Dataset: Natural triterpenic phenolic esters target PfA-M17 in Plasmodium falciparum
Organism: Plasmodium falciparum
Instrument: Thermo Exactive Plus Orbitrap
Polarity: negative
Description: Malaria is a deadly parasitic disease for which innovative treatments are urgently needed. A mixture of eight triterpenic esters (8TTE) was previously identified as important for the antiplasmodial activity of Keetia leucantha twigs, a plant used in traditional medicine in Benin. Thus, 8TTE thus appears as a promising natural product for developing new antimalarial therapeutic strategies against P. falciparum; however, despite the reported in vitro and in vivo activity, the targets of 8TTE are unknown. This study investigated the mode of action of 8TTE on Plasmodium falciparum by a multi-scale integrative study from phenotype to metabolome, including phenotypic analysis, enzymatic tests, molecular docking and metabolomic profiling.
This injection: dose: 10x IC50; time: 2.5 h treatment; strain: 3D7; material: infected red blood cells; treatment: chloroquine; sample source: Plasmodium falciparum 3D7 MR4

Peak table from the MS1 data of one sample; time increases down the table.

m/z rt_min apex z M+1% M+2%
264.136 17.01 7.0e5 1 15 38
284.186 17.03 2.0e6 1 16 -
278.175 17.03 7.7e5 1 19 -
429.368 17.04 2.6e6 1 27 3
316.212 17.04 1.5e6 1 19 -
499.410 17.05 3.2e6 1 32 5
252.196 17.05 6.8e5 1 17 -
513.389 17.06 2.7e6 1 33 4
286.201 17.06 5.1e5 1 16 -
443.347 17.07 1.1e6 1 27 4
531.399 17.09 6.5e5 1 28 -
318.191 17.12 4.2e5 1 15 11
284.258 17.17 8.6e5 1 18 -
258.134 17.18 3.5e6 1 13 1
483.415 17.18 1.1e6 1 29 5
332.260 17.18 9.1e5 1 18 -
497.394 17.18 7.8e5 1 31 6
250.180 17.18 5.3e5 1 18 -
487.301 17.18 4.4e5 1 26 -
397.306 17.20 4.1e6 1 24 2
300.217 17.20 4.9e5 1 17 -
258.170 17.22 8.3e5 1 14 -
302.160 17.22 6.9e5 1 17 -
256.155 17.25 1.2e6 1 16 -
368.183 17.31 7.5e5 1 19 34
332.207 17.32 2.5e6 1 19 -
545.343 17.34 2.6e6 1 30 6
339.300 17.35 7.9e5 1 22 -
399.321 17.36 2.6e6 1 24 3
425.265 17.36 1.8e6 1 23 2
441.296 17.36 1.6e6 1 25 3
552.436 17.36 1.4e6 1 38 6
459.306 17.36 1.0e6 1 26 4
491.311 17.36 9.7e5 1 32 5
529.011 17.36 8.2e5 1 24 -
425.301 17.36 6.0e5 1 27 -
271.238 17.36 5.1e5 1 17 -
278.175 17.37 1.9e6 1 17 -
338.196 17.37 1.2e6 1 18 -
353.280 17.40 3.0e6 1 22 2
496.374 17.40 4.2e5 1 31 -
422.301 17.42 7.7e5 1 26 -
296.185 17.43 1.3e6 1 19 -
343.259 17.44 2.0e6 1 20 -
260.149 17.45 1.6e6 1 12 -
428.311 17.45 6.7e5 1 24 -
262.165 17.45 4.9e5 1 14 -
270.207 17.46 4.1e5 - - -
302.232 17.47 5.2e5 1 19 -
274.201 17.48 3.9e6 1 15 -
356.207 17.48 5.6e5 1 19 -
493.363 17.48 4.8e5 1 30 -
429.368 17.49 1.2e6 1 27 -
485.431 17.49 1.0e6 1 30 -
480.415 17.49 5.4e5 1 30 -
331.264 17.49 5.2e5 - - -
453.441 17.49 5.1e5 1 31 -
443.348 17.49 5.0e5 1 24 -
499.410 17.50 4.4e6 1 29 5
332.260 17.50 2.2e6 1 16 3
266.212 17.50 8.2e5 1 17 -
457.400 17.50 6.1e5 1 28 -
316.212 17.51 2.7e6 1 18 -
264.136 17.51 5.3e5 1 14 38
314.196 17.52 2.5e6 1 18 -
284.258 17.52 1.2e6 1 19 -
284.186 17.54 3.3e6 1 16 -
282.243 17.55 1.6e6 1 17 -
299.269 17.56 1.7e6 1 20 -
310.238 17.56 4.6e5 1 19 -
360.294 17.57 7.0e5 - - -
511.337 17.58 4.6e5 1 28 -
340.248 17.58 4.3e5 1 19 -
316.175 17.59 9.1e5 - - -
527.424 17.59 5.2e5 1 18 -
564.436 17.59 4.9e5 1 34 -
466.327 17.59 4.2e5 1 26 -
441.332 17.60 1.8e6 1 25 -
483.306 17.60 7.3e5 1 28 -
543.400 17.60 6.4e5 1 41 -
359.290 17.61 3.2e6 - - -
452.312 17.61 8.4e5 1 24 16
400.233 17.61 8.4e5 1 22 -
278.115 17.61 7.2e5 1 16 33
287.165 17.61 5.9e5 1 16 -
302.160 17.61 5.9e5 1 16 -
402.248 17.61 5.5e5 1 22 -
527.405 17.62 4.4e6 1 30 5
385.270 17.62 2.4e6 1 21 -
288.162 17.62 2.3e6 - - -
436.317 17.62 2.3e6 1 25 -
459.306 17.62 2.3e6 1 24 4
439.280 17.62 1.9e6 1 26 -
526.421 17.62 1.7e6 - - -
475.277 17.62 1.6e6 1 27 -
308.147 17.62 1.6e6 1 15 -
424.090 17.62 1.0e6 1 16 -
525.353 17.62 1.0e6 1 29 -
471.342 17.62 8.3e5 1 28 -
331.172 17.62 7.7e5 - - -
510.389 17.62 6.5e5 - - -
454.326 17.62 6.0e5 1 25 -
262.120 17.62 5.8e5 1 16 33
413.351 17.62 5.0e5 - - -
473.321 17.63 3.4e6 1 29 -
350.919 17.63 2.3e6 - - -
522.353 17.63 7.5e5 1 32 -
386.254 17.63 5.9e5 1 22 -
540.364 17.63 5.5e5 - - -
372.901 17.63 5.2e5 - - -
559.358 17.63 4.3e5 1 38 -
515.332 17.64 5.6e5 1 25 -
425.301 17.65 5.4e5 1 25 -
457.327 17.66 2.1e6 1 27 4
286.165 17.66 9.4e5 1 14 -
566.452 17.66 7.0e5 1 33 -
442.280 17.66 5.9e5 1 31 -
467.311 17.66 4.6e5 - - -
306.191 17.67 2.0e6 - - -
258.170 17.67 1.0e6 1 12 -
423.285 17.67 8.7e5 1 24 -
253.155 17.67 8.5e5 1 13 -
471.306 17.68 4.0e6 1 26 4
358.259 17.68 5.3e5 1 21 -
545.415 17.68 4.2e5 1 34 -
300.217 17.69 9.5e5 1 16 -
460.290 17.69 7.1e5 1 24 -
507.342 17.70 2.9e6 1 29 4
353.280 17.70 2.3e6 1 22 -
469.363 17.70 4.9e5 1 27 -
488.285 17.72 2.6e6 1 26 4
270.207 17.72 1.7e6 1 16 -
368.243 17.74 6.1e5 1 23 -
308.126 17.76 3.6e6 1 15 34
385.306 17.76 1.9e6 1 22 -
332.170 17.76 1.7e6 1 16 -
502.348 17.76 1.4e6 1 25 -
515.296 17.76 1.2e6 1 29 -
264.160 17.76 9.9e5 1 18 -
432.259 17.76 9.5e5 1 22 10
485.285 17.76 5.8e5 1 26 -
446.238 17.76 5.5e5 1 21 -
460.254 17.76 5.2e5 1 27 -
271.154 17.77 8.5e5 1 15 -
324.181 17.77 6.8e5 1 21 -
458.359 17.78 4.4e5 1 28 -
398.309 17.79 4.3e5 - - -
268.155 17.81 8.4e5 1 16 -
526.384 17.82 1.5e6 1 28 -
299.233 17.82 9.1e5 1 19 -
387.285 17.82 6.3e5 1 23 -
282.206 17.83 1.2e6 1 18 -
339.300 17.83 4.4e5 1 20 -
399.321 17.84 1.6e6 1 23 -
335.210 17.84 7.4e5 1 17 35
343.259 17.85 2.3e6 1 20 -
351.264 17.85 1.8e6 1 25 -
453.368 17.85 4.6e5 1 28 -
427.316 17.86 1.3e6 1 27 -
282.243 17.86 1.1e6 1 17 -
344.243 17.86 5.8e5 - - -
270.134 17.87 9.4e5 1 15 -
600.493 17.88 1.9e6 1 34 6
573.410 17.88 1.8e6 1 33 7
353.280 17.88 1.6e6 1 23 -
533.415 17.88 1.6e6 1 31 -
260.149 17.88 1.3e6 1 12 -
360.238 17.88 1.2e6 1 16 -
547.431 17.88 8.5e5 1 39 -
581.451 17.88 5.2e5 1 33 -
320.206 17.88 4.2e5 1 21 -
601.514 17.89 9.7e5 1 37 -
406.277 17.89 7.7e5 1 16 -
545.415 17.89 5.2e5 1 28 -
301.212 17.90 1.1e6 1 14 -
384.238 17.90 9.9e5 1 25 -
362.271 17.90 5.1e5 - - -
459.379 17.90 4.8e5 1 30 -
557.415 17.91 2.3e6 1 33 6
529.420 17.91 1.5e6 - - -
599.462 17.91 1.0e6 1 32 -
509.430 17.91 6.3e5 1 35 -
304.175 17.91 5.4e5 - - -
517.420 17.92 4.3e6 1 29 5
585.519 17.92 1.6e6 1 39 -
483.306 17.92 6.4e5 1 29 -
499.446 17.92 4.9e5 1 46 -
584.498 17.93 2.5e6 1 35 6
289.164 17.93 1.4e6 - - -
597.410 17.93 1.0e6 1 31 -
344.206 17.93 7.9e5 1 18 -
389.286 17.93 7.7e5 1 18 36
458.347 17.93 5.7e5 1 26 -
496.399 17.93 4.3e5 - - -
545.451 17.93 4.3e5 1 33 -
443.384 17.94 3.1e6 1 28 -
541.347 17.94 2.7e6 1 33 -
511.410 17.94 2.2e6 1 30 -
514.409 17.94 1.9e6 1 30 -
514.457 17.94 1.7e6 1 32 -
